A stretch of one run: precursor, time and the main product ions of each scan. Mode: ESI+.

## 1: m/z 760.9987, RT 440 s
- 760.992; 100%
- 758.437; 12%
- 758.004; 16%
- 752.348; 6%
- 750.491; 6%
- 735.963; 7%
- 702.413; 7%
- 699.947; 7%
- 622.930; 6%
- 529.665; 6%
- 503.369; 7%
- 459.300; 6%
- 415.219; 6%
- 268.076; 7%
- 221.145; 9%
- 173.083; 7%
- 133.095; 7%
- 98.107; 6%

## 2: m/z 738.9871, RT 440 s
- 738.980; 100%
- 737.480; 8%
- 736.499; 24%
- 697.453; 8%
- 615.662; 9%
- 501.234; 9%
- 497.282; 8%
- 394.365; 8%
- 330.199; 12%
- 321.240; 7%
- 310.197; 7%
- 298.978; 8%
- 221.138; 10%
- 199.120; 9%
- 184.081; 12%
- 144.080; 10%
- 133.089; 13%
- 87.046; 9%

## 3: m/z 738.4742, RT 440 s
- 738.473; 100%
- 736.471; 7%
- 736.070; 4%
- 736.002; 6%
- 735.209; 5%
- 727.985; 5%
- 727.487; 5%
- 721.996; 4%
- 626.926; 5%
- 574.481; 5%
- 483.754; 5%
- 322.245; 5%
- 221.143; 6%
- 199.123; 4%
- 168.110; 6%
- 161.113; 5%
- 133.088; 9%
- 89.059; 6%

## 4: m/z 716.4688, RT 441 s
- 716.460; 100%
- 714.487; 16%
- 713.458; 7%
- 713.096; 7%
- 687.436; 7%
- 651.201; 6%
- 511.287; 6%
- 407.112; 8%
- 364.243; 8%
- 353.230; 6%
- 322.749; 8%
- 313.213; 6%
- 265.162; 11%
- 221.136; 6%
- 163.019; 7%
- 133.085; 7%
- 107.065; 9%
- 89.062; 6%

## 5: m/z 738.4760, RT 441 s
- 738.476; 100%
- 736.492; 11%
- 735.991; 15%
- 735.458; 19%
- 727.497; 19%
- 715.742; 15%
- 701.424; 12%
- 509.279; 15%
- 349.178; 13%
- 279.126; 13%
- 247.194; 12%
- 243.146; 14%
- 221.136; 13%
- 190.108; 14%
- 141.162; 17%
- 127.100; 10%
- 122.036; 11%
- 89.058; 13%

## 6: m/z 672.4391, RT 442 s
- 672.435; 100%
- 670.499; 3%
- 670.446; 6%
- 669.960; 8%
- 646.100; 3%
- 642.444; 3%
- 633.117; 3%
- 557.420; 3%
- 496.287; 3%
- 469.328; 3%
- 374.113; 3%
- 253.195; 4%
- 225.252; 3%
- 221.137; 3%
- 208.895; 3%
- 199.135; 3%
- 147.117; 3%
- 89.070; 4%

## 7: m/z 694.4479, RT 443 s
- 694.448; 100%
- 692.467; 8%
- 692.244; 4%
- 691.976; 15%
- 691.434; 4%
- 677.486; 3%
- 432.291; 3%
- 339.361; 4%
- 314.319; 3%
- 287.181; 3%
- 267.166; 5%
- 254.142; 3%
- 221.140; 4%
- 199.895; 3%
- 199.764; 3%
- 133.085; 4%
- 121.062; 3%
- 89.060; 4%

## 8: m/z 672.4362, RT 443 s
- 672.435; 100%
- 670.449; 4%
- 669.950; 12%
- 669.394; 4%
- 661.966; 3%
- 657.887; 3%
- 613.059; 2%
- 600.525; 3%
- 415.279; 4%
- 404.350; 3%
- 221.146; 4%
- 199.121; 3%
- 169.054; 4%
- 144.081; 5%
- 133.087; 3%
- 125.096; 3%
- 117.090; 4%
- 107.087; 3%

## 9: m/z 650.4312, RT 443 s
- 650.423; 100%
- 648.436; 14%
- 647.961; 7%
- 609.409; 4%
- 603.036; 5%
- 539.343; 4%
- 491.295; 5%
- 412.790; 5%
- 327.141; 4%
- 285.136; 7%
- 263.184; 8%
- 248.908; 4%
- 221.130; 7%
- 184.074; 4%
- 177.113; 5%
- 166.090; 6%
- 155.099; 7%
- 128.067; 4%

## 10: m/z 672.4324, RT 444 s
- 672.434; 100%
- 670.463; 11%
- 669.959; 20%
- 669.413; 4%
- 669.365; 4%
- 661.953; 3%
- 650.968; 3%
- 529.366; 4%
- 527.317; 3%
- 483.344; 3%
- 305.015; 4%
- 267.222; 3%
- 245.137; 4%
- 228.033; 3%
- 227.184; 3%
- 221.145; 3%
- 131.082; 3%
- 89.059; 13%

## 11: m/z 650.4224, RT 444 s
- 650.420; 100%
- 648.437; 4%
- 647.946; 6%
- 647.385; 3%
- 643.909; 3%
- 639.939; 4%
- 529.865; 3%
- 481.382; 3%
- 473.827; 3%
- 369.267; 3%
- 310.198; 3%
- 276.169; 3%
- 232.129; 3%
- 226.170; 2%
- 225.165; 2%
- 155.116; 2%
- 133.088; 3%
- 102.059; 3%

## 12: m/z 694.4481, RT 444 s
- 694.446; 100%
- 692.481; 10%
- 691.958; 9%
- 691.430; 3%
- 683.957; 3%
- 661.453; 4%
- 567.864; 4%
- 486.305; 4%
- 451.358; 4%
- 378.216; 3%
- 357.340; 4%
- 328.736; 3%
- 322.244; 6%
- 259.159; 3%
- 232.119; 4%
- 198.040; 4%
- 174.093; 4%
- 111.073; 3%

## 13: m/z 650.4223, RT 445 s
- 650.421; 100%
- 648.461; 9%
- 647.944; 4%
- 647.463; 4%
- 639.929; 6%
- 629.021; 3%
- 621.227; 3%
- 605.390; 3%
- 535.339; 3%
- 527.807; 7%
- 443.042; 3%
- 389.286; 3%
- 371.172; 3%
- 332.213; 3%
- 228.916; 3%
- 133.092; 5%
- 124.081; 3%
- 89.057; 3%

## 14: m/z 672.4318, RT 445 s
- 672.436; 100%
- 670.475; 4%
- 670.426; 4%
- 670.330; 5%
- 669.958; 13%
- 654.401; 4%
- 616.423; 5%
- 615.438; 10%
- 597.101; 5%
- 328.155; 4%
- 313.999; 5%
- 263.155; 5%
- 243.150; 4%
- 221.138; 9%
- 178.114; 4%
- 173.150; 5%
- 133.087; 10%
- 122.064; 6%

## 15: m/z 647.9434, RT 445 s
- 645.009; 100%
- 644.543; 73%
- 639.935; 65%
- 637.447; 50%
- 607.307; 48%
- 548.320; 48%
- 543.429; 44%
- 509.329; 46%
- 477.352; 44%
- 457.333; 54%
- 428.281; 77%
- 349.202; 54%
- 344.753; 52%
- 287.179; 52%
- 253.195; 58%
- 223.079; 88%
- 189.170; 50%
- 178.112; 52%

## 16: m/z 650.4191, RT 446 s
- 650.424; 100%
- 648.413; 6%
- 647.415; 8%
- 647.094; 7%
- 636.897; 7%
- 567.410; 5%
- 551.599; 5%
- 463.258; 5%
- 395.205; 5%
- 323.745; 5%
- 265.149; 5%
- 264.152; 5%
- 223.147; 7%
- 199.087; 5%
- 177.085; 5%
- 133.084; 6%
- 95.049; 6%
- 89.055; 12%

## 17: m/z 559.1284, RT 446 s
- 559.132; 100%
- 557.322; 6%
- 527.275; 7%
- 521.406; 6%
- 520.042; 6%
- 487.125; 5%
- 451.317; 6%
- 389.933; 9%
- 379.209; 6%
- 373.117; 10%
- 300.069; 12%
- 299.067; 6%
- 283.158; 7%
- 275.203; 5%
- 225.034; 8%
- 223.069; 6%
- 209.112; 9%
- 197.064; 7%

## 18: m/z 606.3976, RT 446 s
- 606.397; 100%
- 604.410; 5%
- 603.914; 9%
- 603.422; 5%
- 595.904; 5%
- 584.989; 2%
- 545.385; 2%
- 537.242; 2%
- 313.307; 2%
- 232.131; 2%
- 199.123; 3%
- 189.107; 2%
- 177.111; 4%
- 155.098; 3%
- 133.088; 5%
- 133.064; 2%
- 102.067; 2%
- 89.061; 7%

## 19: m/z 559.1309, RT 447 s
- 559.127; 100%
- 521.338; 7%
- 498.358; 8%
- 459.319; 5%
- 375.976; 5%
- 375.078; 8%
- 357.067; 5%
- 355.060; 6%
- 333.196; 6%
- 305.024; 6%
- 303.188; 6%
- 301.052; 6%
- 234.198; 5%
- 233.147; 7%
- 221.134; 6%
- 198.865; 7%
- 133.101; 6%
- 80.054; 6%

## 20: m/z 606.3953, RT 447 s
- 606.393; 100%
- 604.415; 6%
- 603.913; 12%
- 603.394; 2%
- 595.903; 3%
- 595.406; 3%
- 484.934; 2%
- 419.381; 4%
- 326.145; 2%
- 276.154; 3%
- 254.164; 3%
- 225.263; 2%
- 221.138; 8%
- 199.127; 5%
- 171.054; 2%
- 153.073; 3%
- 144.075; 4%
- 133.088; 3%

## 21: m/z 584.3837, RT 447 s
- 584.380; 100%
- 582.406; 8%
- 581.918; 3%
- 580.459; 3%
- 573.909; 6%
- 573.402; 4%
- 563.409; 3%
- 537.333; 3%
- 435.762; 4%
- 349.249; 3%
- 305.052; 3%
- 265.166; 3%
- 221.141; 6%
- 177.114; 12%
- 168.072; 3%
- 133.084; 3%
- 89.063; 4%
- 87.046; 3%

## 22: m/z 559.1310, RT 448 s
- 559.131; 100%
- 541.401; 6%
- 533.192; 6%
- 523.335; 6%
- 466.042; 7%
- 437.332; 8%
- 372.101; 9%
- 371.085; 7%
- 314.977; 6%
- 282.046; 7%
- 232.129; 6%
- 226.951; 6%
- 207.042; 8%
- 155.100; 10%
- 133.086; 5%
- 121.111; 5%
- 87.042; 9%
- 83.085; 14%

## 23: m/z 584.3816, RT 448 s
- 584.384; 100%
- 582.406; 10%
- 581.356; 4%
- 574.905; 3%
- 567.471; 3%
- 562.275; 3%
- 363.198; 3%
- 360.285; 2%
- 357.056; 2%
- 333.178; 3%
- 199.125; 4%
- 188.101; 3%
- 177.122; 3%
- 170.199; 3%
- 162.121; 3%
- 155.105; 4%
- 149.138; 2%
- 133.087; 8%

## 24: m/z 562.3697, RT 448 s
- 562.371; 100%
- 560.417; 3%
- 560.144; 10%
- 559.125; 18%
- 556.935; 4%
- 551.380; 4%
- 449.261; 4%
- 437.469; 3%
- 301.229; 5%
- 300.731; 4%
- 290.152; 3%
- 265.184; 4%
- 244.149; 3%
- 221.140; 5%
- 117.095; 4%
- 99.114; 3%
- 90.062; 4%
- 89.059; 10%

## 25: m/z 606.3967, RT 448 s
- 606.398; 100%
- 604.418; 6%
- 603.430; 6%
- 603.385; 9%
- 602.208; 5%
- 595.396; 9%
- 577.324; 6%
- 569.413; 5%
- 562.275; 5%
- 451.280; 5%
- 423.341; 5%
- 289.040; 4%
- 279.226; 4%
- 278.937; 5%
- 232.117; 7%
- 177.110; 5%
- 145.043; 7%
- 99.117; 5%

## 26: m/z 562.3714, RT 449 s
- 562.370; 100%
- 560.132; 6%
- 559.997; 3%
- 559.891; 4%
- 559.127; 9%
- 555.148; 3%
- 551.375; 3%
- 449.017; 2%
- 439.254; 3%
- 308.156; 3%
- 243.149; 2%
- 225.266; 2%
- 203.165; 3%
- 177.113; 3%
- 166.095; 2%
- 155.095; 2%
- 146.051; 2%
- 133.083; 3%

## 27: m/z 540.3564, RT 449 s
- 540.357; 100%
- 537.805; 5%
- 403.161; 3%
- 375.185; 3%
- 366.768; 4%
- 313.328; 3%
- 283.283; 4%
- 223.073; 4%
- 221.136; 5%
- 200.061; 4%
- 199.126; 3%
- 177.112; 11%
- 174.102; 3%
- 156.182; 3%
- 155.103; 4%
- 134.090; 4%
- 124.080; 5%
- 87.048; 4%

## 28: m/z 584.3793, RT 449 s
- 584.387; 100%
- 582.385; 11%
- 573.876; 6%
- 573.400; 7%
- 570.867; 6%
- 544.436; 5%
- 513.147; 5%
- 485.308; 5%
- 419.231; 6%
- 323.039; 5%
- 321.148; 5%
- 315.184; 5%
- 254.151; 6%
- 222.140; 5%
- 217.113; 4%
- 144.076; 6%
- 123.081; 5%
- 89.056; 5%

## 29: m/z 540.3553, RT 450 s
- 540.356; 100%
- 538.840; 3%
- 529.361; 3%
- 507.293; 3%
- 501.324; 4%
- 431.763; 3%
- 423.274; 3%
- 417.246; 3%
- 358.053; 3%
- 344.257; 5%
- 322.234; 4%
- 318.995; 3%
- 283.048; 3%
- 177.108; 6%
- 173.094; 3%
- 163.081; 5%
- 121.114; 4%
- 89.059; 7%

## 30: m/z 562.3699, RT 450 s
- 562.367; 100%
- 560.388; 3%
- 560.350; 3%
- 559.387; 3%
- 559.177; 3%
- 559.129; 9%
- 495.031; 4%
- 460.993; 3%
- 353.268; 4%
- 292.257; 3%
- 289.032; 3%
- 218.994; 3%
- 199.130; 4%
- 188.103; 4%
- 157.126; 3%
- 140.960; 4%
- 133.084; 3%
- 89.061; 3%
